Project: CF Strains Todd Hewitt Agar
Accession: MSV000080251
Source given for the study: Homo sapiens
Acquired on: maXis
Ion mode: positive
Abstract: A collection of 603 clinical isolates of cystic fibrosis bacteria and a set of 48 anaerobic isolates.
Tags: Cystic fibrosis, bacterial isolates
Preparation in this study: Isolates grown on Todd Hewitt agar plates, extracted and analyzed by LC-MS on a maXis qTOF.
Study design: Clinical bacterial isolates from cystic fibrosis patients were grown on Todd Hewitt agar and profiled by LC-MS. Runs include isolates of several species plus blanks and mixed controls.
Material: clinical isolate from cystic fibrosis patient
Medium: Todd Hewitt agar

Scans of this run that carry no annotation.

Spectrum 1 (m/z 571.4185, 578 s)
(89.064, 2866)
(133.084, 1488)
(144.075, 1510)
(146.912, 1663)
(154.052, 1334)
(177.107, 1292)
(186.079, 1663)
(210.111, 1510)
(224.063, 1510)
(237.218, 1356)
(240.124, 1313)
(284.824, 1334)
(322.378, 1466)
(364.223, 1334)
(427.229, 1510)
(518.254, 1356)
(543.269, 2035)
(571.420, 10000)

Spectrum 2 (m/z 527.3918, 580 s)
(107.087, 938)
(109.100, 885)
(149.024, 791)
(191.138, 818)
(243.113, 872)
(255.163, 858)
(275.277, 925)
(343.250, 778)
(395.218, 778)
(399.216, 858)
(408.384, 737)
(417.219, 831)
(472.425, 778)
(491.531, 845)
(505.199, 778)
(525.303, 804)
(525.532, 778)
(527.390, 10000)

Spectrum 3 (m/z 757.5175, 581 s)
(87.048, 2979)
(98.095, 3072)
(117.091, 5584)
(132.103, 5677)
(141.008, 4328)
(175.133, 6004)
(186.122, 10000)
(233.177, 4048)
(234.176, 3676)
(244.166, 3443)
(251.187, 3536)
(282.183, 3583)
(331.222, 5070)
(345.175, 3072)
(354.803, 3025)
(505.337, 4094)
(755.509, 3536)
(755.556, 3350)

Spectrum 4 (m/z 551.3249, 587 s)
(90.979, 830)
(102.062, 818)
(115.074, 735)
(147.124, 771)
(157.085, 1494)
(164.102, 830)
(177.166, 700)
(178.906, 700)
(189.120, 759)
(236.127, 1340)
(278.047, 747)
(291.115, 759)
(303.165, 724)
(391.282, 2123)
(413.266, 2336)
(414.269, 1317)
(481.254, 807)
(551.325, 10000)

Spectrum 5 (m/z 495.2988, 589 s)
(102.124, 1279)
(104.070, 1161)
(109.106, 1161)
(110.099, 984)
(149.025, 1654)
(151.117, 1240)
(167.033, 1181)
(172.138, 1083)
(241.277, 1083)
(289.145, 1063)
(325.150, 1161)
(356.986, 1102)
(362.090, 1161)
(377.352, 964)
(413.275, 1102)
(418.252, 1063)
(457.159, 1024)
(495.298, 10000)

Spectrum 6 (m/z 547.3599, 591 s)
(91.046, 1111)
(132.103, 1036)
(138.036, 1281)
(153.086, 1111)
(157.082, 8984)
(158.189, 1111)
(197.126, 1375)
(279.136, 1036)
(301.134, 3164)
(350.183, 1036)
(362.056, 1318)
(388.254, 1036)
(413.265, 10000)
(414.271, 4011)
(415.274, 1412)
(436.262, 1149)
(487.416, 1394)
(490.311, 1036)

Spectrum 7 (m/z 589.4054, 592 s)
(105.058, 991)
(121.101, 1068)
(175.145, 913)
(199.130, 10000)
(200.132, 2136)
(201.139, 1177)
(276.178, 1177)
(282.293, 1068)
(337.196, 913)
(364.257, 944)
(400.245, 913)
(413.266, 2725)
(437.484, 1083)
(459.318, 1037)
(497.281, 1037)
(551.385, 944)
(567.344, 975)
(587.547, 1919)

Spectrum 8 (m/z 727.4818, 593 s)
(203.127, 1681)
(215.146, 1362)
(288.195, 1404)
(310.160, 1383)
(337.101, 3831)
(345.183, 1362)
(362.215, 2277)
(388.238, 2085)
(414.247, 1469)
(414.274, 1426)
(630.834, 1447)
(655.440, 1383)
(685.436, 10000)
(686.434, 7681)
(687.348, 1362)
(687.440, 1979)
(723.598, 1447)
(727.478, 7002)

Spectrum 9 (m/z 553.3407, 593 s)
(123.115, 1635)
(133.078, 1394)
(141.134, 1851)
(141.164, 1443)
(157.086, 1443)
(167.123, 1538)
(184.888, 1707)
(244.132, 1394)
(249.137, 1587)
(301.137, 3823)
(348.185, 1418)
(413.260, 3750)
(414.262, 1875)
(511.380, 1346)
(550.628, 10000)
(551.328, 4351)
(551.633, 6201)
(553.343, 6709)

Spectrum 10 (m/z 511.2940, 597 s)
(112.121, 1337)
(149.025, 1381)
(149.132, 1313)
(151.142, 1381)
(162.061, 1448)
(178.901, 1426)
(181.019, 1247)
(199.969, 1448)
(221.115, 1313)
(223.201, 1581)
(283.263, 1359)
(305.188, 1470)
(325.262, 1470)
(442.806, 1426)
(467.340, 1270)
(508.547, 1626)
(509.391, 1403)
(511.290, 10000)

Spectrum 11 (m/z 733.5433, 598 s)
(117.086, 2068)
(120.091, 1841)
(120.966, 1699)
(155.181, 1643)
(162.907, 1671)
(184.079, 2012)
(186.128, 1898)
(190.900, 2068)
(239.241, 1841)
(291.177, 1729)
(293.110, 2012)
(345.183, 1671)
(358.239, 1643)
(398.101, 1671)
(431.294, 1699)
(487.217, 1729)
(672.612, 2096)
(733.545, 10000)

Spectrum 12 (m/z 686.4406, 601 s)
(99.093, 3509)
(117.083, 3194)
(180.877, 3560)
(210.096, 3350)
(224.140, 3088)
(243.272, 3194)
(260.211, 3403)
(276.230, 3247)
(280.123, 3088)
(333.098, 3247)
(352.795, 3247)
(477.322, 5863)
(478.323, 3194)
(479.137, 3350)
(547.473, 8167)
(567.358, 3247)
(641.478, 3141)
(686.434, 10000)

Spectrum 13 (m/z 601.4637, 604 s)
(171.135, 847)
(179.180, 923)
(219.180, 999)
(223.257, 953)
(231.207, 1180)
(254.135, 908)
(284.818, 847)
(332.218, 1119)
(339.225, 908)
(375.208, 953)
(386.783, 1180)
(421.263, 1285)
(431.265, 953)
(487.335, 1180)
(557.374, 908)
(558.369, 953)
(592.074, 1135)
(601.465, 10000)

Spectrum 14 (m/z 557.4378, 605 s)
(91.059, 580)
(135.079, 446)
(172.112, 501)
(184.891, 470)
(206.890, 431)
(211.097, 446)
(213.072, 642)
(247.002, 454)
(272.090, 556)
(344.253, 454)
(370.962, 501)
(390.911, 439)
(395.211, 478)
(411.149, 486)
(446.721, 446)
(457.284, 673)
(514.342, 525)
(557.439, 10000)

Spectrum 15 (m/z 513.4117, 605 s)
(100.075, 649)
(105.076, 639)
(132.103, 629)
(134.025, 620)
(179.178, 570)
(184.888, 629)
(256.265, 816)
(256.320, 659)
(282.818, 590)
(284.811, 600)
(413.288, 610)
(427.311, 600)
(457.288, 1642)
(496.582, 600)
(509.794, 600)
(510.544, 561)
(511.397, 639)
(513.413, 10000)

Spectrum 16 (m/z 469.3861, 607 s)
(115.062, 241)
(116.051, 274)
(132.080, 368)
(137.089, 264)
(137.129, 245)
(157.044, 340)
(163.146, 255)
(184.199, 241)
(243.986, 260)
(311.301, 326)
(368.367, 293)
(400.719, 250)
(410.403, 302)
(416.320, 241)
(419.408, 245)
(427.257, 264)
(467.324, 392)
(469.386, 10000)

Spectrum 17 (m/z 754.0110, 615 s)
(86.097, 4124)
(87.044, 9434)
(145.085, 5591)
(175.135, 6045)
(200.121, 8984)
(203.129, 10000)
(229.143, 7290)
(258.163, 7964)
(261.169, 5933)
(301.701, 4746)
(313.193, 6270)
(316.201, 4011)
(319.211, 5425)
(339.174, 3955)
(407.292, 6499)
(530.641, 4011)
(663.463, 5366)
(754.020, 4124)

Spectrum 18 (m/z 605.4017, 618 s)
(86.092, 1183)
(135.088, 1132)
(157.081, 1115)
(172.112, 1183)
(179.073, 1853)
(225.074, 2522)
(226.079, 1749)
(261.152, 1183)
(322.168, 1355)
(435.258, 1149)
(490.311, 1166)
(491.315, 1201)
(492.323, 1149)
(508.879, 1132)
(602.261, 1132)
(602.439, 5420)
(603.436, 3723)
(605.403, 10000)

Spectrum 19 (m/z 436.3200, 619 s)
(91.066, 979)
(109.104, 1119)
(124.130, 1066)
(145.100, 839)
(149.023, 2238)
(175.035, 1031)
(178.901, 979)
(226.961, 839)
(231.975, 839)
(264.060, 961)
(270.744, 839)
(300.128, 944)
(309.132, 1399)
(352.225, 874)
(380.259, 1433)
(386.345, 1031)
(434.321, 961)
(436.319, 10000)

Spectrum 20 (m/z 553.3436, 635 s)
(134.078, 1245)
(176.062, 1245)
(215.753, 1130)
(253.072, 1188)
(254.246, 1188)
(298.337, 1245)
(299.344, 1245)
(300.063, 1149)
(311.302, 1207)
(441.208, 1858)
(497.278, 6455)
(498.231, 1437)
(498.286, 1840)
(499.280, 3218)
(550.629, 10000)
(551.350, 1591)
(551.366, 1763)
(551.631, 4656)

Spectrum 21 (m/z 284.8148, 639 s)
(126.129, 2183)
(158.060, 1831)
(159.839, 2253)
(174.056, 5986)
(175.062, 10000)
(184.083, 2078)
(186.055, 7148)
(188.071, 2993)
(190.085, 1902)
(200.068, 2148)
(201.073, 1866)
(202.080, 2042)
(203.090, 2289)
(233.054, 1971)
(242.839, 1831)
(251.200, 1866)
(283.153, 2148)
(283.223, 1866)

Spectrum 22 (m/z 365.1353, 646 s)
(85.101, 3940)
(88.075, 6968)
(91.983, 8940)
(154.825, 8486)
(161.015, 9395)
(175.222, 6362)
(182.890, 5605)
(183.191, 8638)
(184.181, 6968)
(184.896, 7881)
(231.061, 5454)
(257.821, 7729)
(268.094, 10000)
(268.264, 7119)
(349.326, 9395)
(351.177, 5303)
(363.161, 9395)
(363.218, 4092)

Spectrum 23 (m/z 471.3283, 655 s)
(138.911, 1267)
(162.053, 1381)
(166.199, 2225)
(174.060, 1240)
(176.061, 1577)
(192.183, 1605)
(214.076, 1887)
(217.203, 1549)
(227.194, 1803)
(229.191, 1183)
(290.288, 1465)
(300.273, 1493)
(329.171, 2169)
(332.286, 1240)
(393.303, 1295)
(413.274, 1267)
(425.336, 1465)
(471.326, 10000)

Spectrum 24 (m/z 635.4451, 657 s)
(95.084, 744)
(195.138, 744)
(200.171, 836)
(226.947, 1188)
(313.179, 862)
(351.296, 770)
(357.350, 797)
(412.220, 744)
(462.260, 901)
(498.265, 887)
(499.304, 757)
(499.500, 770)
(521.309, 1097)
(524.373, 901)
(633.432, 3760)
(633.620, 940)
(633.779, 848)
(635.445, 10000)

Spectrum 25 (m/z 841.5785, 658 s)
(87.043, 10000)
(117.090, 8345)
(145.085, 3965)
(169.840, 4614)
(200.121, 5737)
(203.128, 9468)
(231.191, 3728)
(250.894, 3550)
(258.161, 4497)
(259.160, 4497)
(284.706, 4319)
(287.188, 4202)
(288.996, 4023)
(333.904, 3608)
(377.251, 3669)
(679.464, 4082)
(702.430, 4734)
(838.564, 4143)

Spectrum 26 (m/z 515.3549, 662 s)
(56.043, 1671)
(128.949, 1490)
(246.836, 1516)
(252.177, 1851)
(260.073, 1182)
(312.827, 1722)
(314.820, 1285)
(324.298, 1285)
(363.203, 1182)
(383.377, 1337)
(417.209, 1182)
(471.272, 1465)
(473.441, 1414)
(490.800, 1260)
(496.307, 1388)
(513.419, 3032)
(513.508, 1311)
(515.355, 10000)

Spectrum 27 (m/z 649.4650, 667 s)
(97.064, 1208)
(188.107, 1190)
(193.050, 1332)
(203.189, 1226)
(213.075, 1705)
(213.115, 1261)
(218.958, 1136)
(306.961, 1385)
(322.161, 2061)
(332.239, 1208)
(337.817, 1155)
(425.211, 1652)
(434.362, 1315)
(475.291, 1421)
(537.344, 1510)
(538.341, 2078)
(647.442, 7319)
(649.463, 10000)

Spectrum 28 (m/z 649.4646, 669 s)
(144.995, 875)
(174.006, 1000)
(188.105, 986)
(193.051, 1069)
(195.072, 917)
(213.075, 1236)
(245.071, 917)
(378.224, 1097)
(423.201, 1166)
(425.216, 1028)
(535.318, 958)
(537.340, 3459)
(538.342, 1139)
(570.626, 1042)
(589.434, 1292)
(590.441, 889)
(647.441, 5640)
(649.468, 10000)

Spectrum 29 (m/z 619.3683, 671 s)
(167.141, 1143)
(184.890, 1165)
(190.896, 1384)
(253.160, 1252)
(254.265, 1604)
(256.999, 1121)
(281.790, 1450)
(309.286, 1340)
(323.161, 1692)
(338.351, 1648)
(467.194, 1121)
(497.287, 1230)
(497.357, 1516)
(537.100, 1121)
(577.518, 1165)
(587.334, 1384)
(617.377, 1274)
(619.362, 10000)

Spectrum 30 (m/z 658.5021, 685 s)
(131.164, 665)
(160.035, 627)
(207.066, 646)
(225.075, 1293)
(233.079, 627)
(252.910, 579)
(310.252, 579)
(353.203, 579)
(357.032, 665)
(388.294, 723)
(432.235, 627)
(544.362, 1649)
(545.362, 1205)
(546.373, 1919)
(546.446, 646)
(547.384, 781)
(656.482, 2844)
(658.502, 10000)

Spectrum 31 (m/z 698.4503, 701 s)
(69.919, 3545)
(87.045, 4397)
(93.073, 4468)
(132.106, 3831)
(200.129, 4114)
(256.170, 4893)
(267.268, 3689)
(273.209, 3760)
(277.246, 3403)
(309.286, 3689)
(452.432, 3901)
(513.278, 3831)
(565.565, 7944)
(665.130, 3262)
(679.442, 10000)
(680.452, 5747)
(695.458, 4255)
(698.441, 5391)

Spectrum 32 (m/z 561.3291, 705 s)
(99.044, 1671)
(118.090, 2076)
(175.067, 2076)
(200.071, 1360)
(226.124, 1360)
(246.081, 1265)
(247.234, 1527)
(282.275, 1862)
(305.182, 1622)
(310.312, 2314)
(427.115, 1742)
(515.338, 1265)
(516.327, 2363)
(519.363, 1409)
(558.611, 1337)
(559.387, 6899)
(559.527, 2769)
(561.327, 10000)

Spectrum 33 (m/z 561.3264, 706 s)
(137.020, 1306)
(158.966, 1261)
(169.121, 1149)
(186.096, 1261)
(277.133, 1058)
(282.276, 1599)
(330.159, 1216)
(449.280, 1104)
(457.287, 1532)
(515.322, 2725)
(515.354, 1532)
(521.381, 1081)
(558.365, 1081)
(558.445, 1869)
(558.498, 1104)
(559.375, 7974)
(559.516, 3064)
(561.325, 10000)

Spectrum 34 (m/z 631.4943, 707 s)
(245.186, 578)
(314.199, 527)
(352.119, 586)
(362.187, 518)
(418.248, 1826)
(474.312, 8726)
(475.314, 1997)
(530.373, 10000)
(531.377, 3933)
(532.367, 884)
(532.858, 603)
(585.392, 544)
(586.435, 5889)
(586.515, 612)
(587.439, 3577)
(587.559, 867)
(588.441, 1283)
(629.754, 569)

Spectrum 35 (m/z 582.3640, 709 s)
(80.953, 3718)
(130.161, 3315)
(166.089, 2764)
(175.036, 2712)
(188.102, 4321)
(306.196, 2712)
(312.043, 2764)
(427.730, 3115)
(474.314, 10000)
(475.307, 2915)
(499.373, 3215)
(526.249, 3167)
(529.396, 2864)
(530.373, 9146)
(530.420, 3669)
(539.442, 3418)
(579.559, 3015)
(582.365, 5879)

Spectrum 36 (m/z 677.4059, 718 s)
(152.111, 1382)
(200.951, 1218)
(209.017, 1218)
(231.131, 1476)
(308.957, 1288)
(312.036, 1265)
(371.160, 1499)
(380.238, 1451)
(381.915, 1241)
(439.148, 1545)
(551.998, 1265)
(569.386, 1639)
(600.690, 1639)
(605.000, 1382)
(620.951, 1218)
(637.426, 2412)
(675.485, 1241)
(677.403, 10000)

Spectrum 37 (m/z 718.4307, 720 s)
(90.980, 704)
(191.062, 682)
(226.951, 966)
(265.255, 773)
(339.278, 716)
(349.363, 693)
(356.038, 728)
(424.265, 989)
(474.320, 693)
(497.280, 10000)
(498.280, 2876)
(498.361, 943)
(499.292, 1364)
(525.285, 704)
(574.981, 750)
(576.500, 1114)
(653.485, 716)
(718.434, 943)

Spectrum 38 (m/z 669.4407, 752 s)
(157.126, 793)
(162.048, 862)
(226.953, 1307)
(227.945, 793)
(242.288, 737)
(305.776, 974)
(311.303, 1364)
(326.813, 834)
(384.219, 793)
(406.984, 793)
(420.978, 904)
(457.262, 876)
(463.182, 807)
(541.365, 793)
(561.357, 834)
(588.969, 876)
(666.624, 765)
(669.440, 10000)

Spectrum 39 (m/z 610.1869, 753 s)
(117.090, 1995)
(127.062, 2222)
(142.965, 1880)
(147.062, 2849)
(149.046, 1965)
(158.960, 2820)
(181.086, 1794)
(221.085, 4758)
(240.098, 1880)
(267.000, 2279)
(278.984, 1965)
(285.008, 6865)
(285.829, 1824)
(299.061, 2166)
(355.069, 10000)
(356.068, 1965)
(357.069, 1995)
(373.078, 2194)

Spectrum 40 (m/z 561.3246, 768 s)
(162.043, 1375)
(169.962, 1327)
(175.043, 1564)
(238.908, 1232)
(282.270, 1493)
(296.999, 1351)
(299.310, 1161)
(322.967, 1327)
(381.193, 1470)
(515.326, 4219)
(515.375, 1161)
(517.476, 1256)
(558.482, 1351)
(559.382, 10000)
(559.451, 1398)
(559.519, 3318)
(559.643, 1185)
(561.325, 8813)

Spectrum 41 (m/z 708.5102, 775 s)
(305.157, 1139)
(350.160, 1447)
(351.164, 1036)
(439.199, 1436)
(495.270, 3611)
(496.263, 1389)
(497.271, 934)
(528.144, 945)
(551.326, 5708)
(552.332, 3599)
(607.392, 10000)
(608.389, 4248)
(609.396, 1252)
(663.451, 6069)
(664.459, 3975)
(665.462, 843)
(705.431, 865)
(705.534, 923)

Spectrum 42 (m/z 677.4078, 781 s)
(439.201, 1259)
(495.266, 8525)
(496.268, 1091)
(551.328, 10000)
(552.331, 2423)
(607.391, 9067)
(607.465, 649)
(607.480, 475)
(608.393, 3098)
(663.456, 4697)
(664.451, 1537)
(677.413, 719)

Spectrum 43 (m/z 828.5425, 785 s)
(87.967, 1786)
(162.100, 1830)
(165.112, 1942)
(166.098, 10000)
(167.088, 1317)
(167.110, 1272)
(168.081, 1295)
(168.122, 1652)
(168.155, 1205)
(273.183, 1406)
(352.901, 1473)
(424.947, 1183)
(505.338, 1205)
(607.389, 1830)
(663.452, 1495)
(685.440, 1517)
(686.440, 1875)
(761.497, 1920)

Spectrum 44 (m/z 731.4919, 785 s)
(685.431, 797)
(686.439, 9272)
(687.443, 10000)
(688.444, 1694)

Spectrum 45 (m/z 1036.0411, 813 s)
(115.037, 2017)
(177.023, 1295)
(186.948, 1295)
(194.007, 1252)
(214.953, 1359)
(526.495, 1252)
(744.056, 1252)
(772.664, 1252)
(781.030, 1295)
(802.014, 1359)
(816.889, 2229)
(836.378, 1232)
(879.410, 1444)
(918.592, 1295)
(943.989, 10000)
(944.986, 2357)
(968.061, 1635)
(1020.492, 1571)
